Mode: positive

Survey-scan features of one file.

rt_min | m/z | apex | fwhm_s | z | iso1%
13.73 | 182.970 | 3.1e1 | 9 | - | -
13.73 | 312.272 | 2.6e1 | 5 | - | -
13.73 | 417.253 | 1.5e1 | 5 | - | -
13.74 | 539.197 | 3.6e1 | 10 | - | -
13.74 | 438.406 | 1.2e1 | 4 | - | -
13.75 | 165.992 | 2.1e1 | 13 | - | -
13.75 | 178.994 | 1.2e1 | 5 | - | -
13.76 | 113.969 | 2.2e1 | 6 | - | -
13.77 | 112.519 | 3.4e1 | 21 | - | -
13.77 | 115.966 | 2.8e1 | 9 | - | -
13.77 | 223.991 | 2.7e1 | 8 | - | -
13.77 | 509.284 | 1.5e1 | 3 | - | -
13.77 | 154.973 | 1.3e1 | 4 | - | -
13.78 | 447.254 | 4.6e1 | 26 | - | -
13.78 | 141.000 | 3.5e1 | 14 | - | -
13.78 | 839.531 | 2.2e1 | 5 | - | -
13.78 | 156.990 | 2.0e1 | 7 | - | -
13.78 | 443.355 | 1.1e1 | 3 | - | -
13.78 | 483.280 | 1.9e1 | 4 | - | -
13.78 | 512.419 | 1.3e1 | 4 | - | -
13.79 | 465.266 | 4.4e1 | 6 | - | -
13.79 | 336.330 | 2.1e1 | 6 | - | -
13.79 | 337.277 | 1.7e1 | 4 | - | -
13.80 | 312.263 | 2.3e1 | 9 | - | -
13.81 | 243.894 | 3.5e1 | 5 | - | -
13.81 | 363.308 | 1.1e1 | 4 | - | -
13.82 | 468.389 | 1.0e1 | 4 | - | -
13.83 | 839.510 | 2.2e1 | 5 | 1 | 55
13.83 | 466.262 | 1.2e1 | 4 | - | -
13.83 | 137.968 | 1.3e1 | 7 | - | -
13.83 | 117.962 | 1.2e1 | 12 | - | -
13.83 | 128.953 | 1.1e1 | 6 | - | -
13.84 | 113.966 | 2.0e1 | 5 | - | -
13.85 | 552.563 | 9.1e0 | 5 | - | -
13.86 | 473.344 | 1.1e1 | 2 | - | -
13.88 | 158.964 | 2.0e1 | 6 | - | -
13.88 | 274.872 | 1.1e1 | 3 | - | -
13.89 | 113.017 | 3.8e1 | 24 | - | -
13.89 | 141.987 | 3.6e1 | 7 | - | -
13.89 | 154.975 | 1.0e1 | 3 | - | -
13.89 | 394.365 | 1.0e1 | 4 | - | -
13.89 | 417.239 | 9.1e0 | 4 | - | -
13.90 | 112.522 | 2.8e1 | 5 | - | -
13.91 | 110.020 | 3.0e1 | 52 | - | -
13.91 | 284.916 | 1.8e1 | 11 | - | -
13.92 | 115.968 | 3.2e1 | 29 | - | -
13.93 | 186.983 | 3.3e1 | 6 | - | -
13.94 | 145.958 | 2.1e1 | 4 | - | -
13.94 | 113.970 | 2.0e1 | 9 | - | -
13.95 | 182.967 | 3.6e1 | 10 | - | -
13.96 | 128.956 | 1.1e1 | 9 | - | -
13.97 | 154.973 | 1.8e1 | 8 | - | -
13.98 | 313.912 | 1.0e1 | 6 | - | -
13.99 | 243.889 | 4.2e1 | 21 | - | -
13.99 | 570.459 | 1.5e1 | 5 | - | -
14.00 | 141.960 | 2.1e1 | 8 | - | -
14.00 | 140.963 | 1.3e1 | 8 | - | -
14.00 | 618.613 | 1.1e1 | 5 | - | -
14.00 | 182.970 | 3.4e1 | 9 | - | -
14.00 | 571.478 | 1.7e1 | 3 | - | -
14.00 | 834.629 | 1.2e1 | 5 | - | -
14.01 | 141.991 | 4.0e1 | 6 | - | -
14.01 | 156.995 | 1.2e1 | 9 | - | -
14.03 | 165.995 | 1.5e1 | 8 | - | -
14.04 | 101.073 | 2.1e1 | 7 | - | -
14.05 | 158.967 | 1.9e1 | 6 | - | -
14.05 | 100.013 | 1.8e1 | 15 | - | -
14.05 | 337.276 | 1.2e1 | 3 | - | -
14.05 | 114.019 | 1.2e1 | 6 | - | -
14.06 | 241.890 | 2.9e1 | 11 | - | -
14.06 | 291.901 | 1.0e1 | 6 | - | -
14.07 | 895.430 | 1.6e1 | 7 | - | -
14.08 | 113.968 | 1.7e1 | 13 | - | -
14.09 | 895.414 | 1.5e1 | 3 | - | -
14.09 | 570.470 | 1.0e1 | 5 | - | -
14.10 | 284.920 | 3.4e1 | 9 | - | -
14.10 | 417.234 | 1.3e1 | 3 | - | -
14.10 | 138.985 | 1.1e1 | 10 | - | -
14.11 | 839.498 | 1.7e1 | 5 | - | -
14.11 | 157.000 | 9.1e0 | 5 | - | -
14.12 | 552.545 | 1.3e1 | 5 | - | -
14.13 | 141.000 | 3.8e1 | 20 | - | -
14.14 | 335.160 | 1.6e1 | 5 | - | -
14.16 | 279.239 | 3.4e1 | 6 | - | -
14.16 | 245.890 | 2.1e1 | 4 | - | -
14.16 | 223.995 | 2.3e1 | 6 | - | -
14.16 | 142.992 | 2.0e1 | 5 | - | -
14.16 | 335.156 | 1.6e1 | 4 | - | -
14.16 | 114.014 | 1.3e1 | 5 | - | -
14.17 | 186.982 | 3.8e1 | 6 | - | -
14.17 | 165.987 | 1.9e1 | 5 | - | -
14.17 | 154.972 | 1.3e1 | 9 | - | -
14.20 | 270.100 | 4.3e1 | 4 | - | -
14.20 | 658.517 | 1.5e1 | 3 | - | -
14.20 | 144.989 | 1.3e1 | 8 | - | -
14.20 | 466.432 | 1.1e1 | 7 | - | -
14.22 | 505.255 | 4.1e1 | 5 | - | -
14.22 | 840.500 | 1.1e1 | 3 | - | -
14.22 | 271.096 | 2.1e1 | 5 | - | -
14.22 | 711.478 | 1.7e1 | 6 | - | -
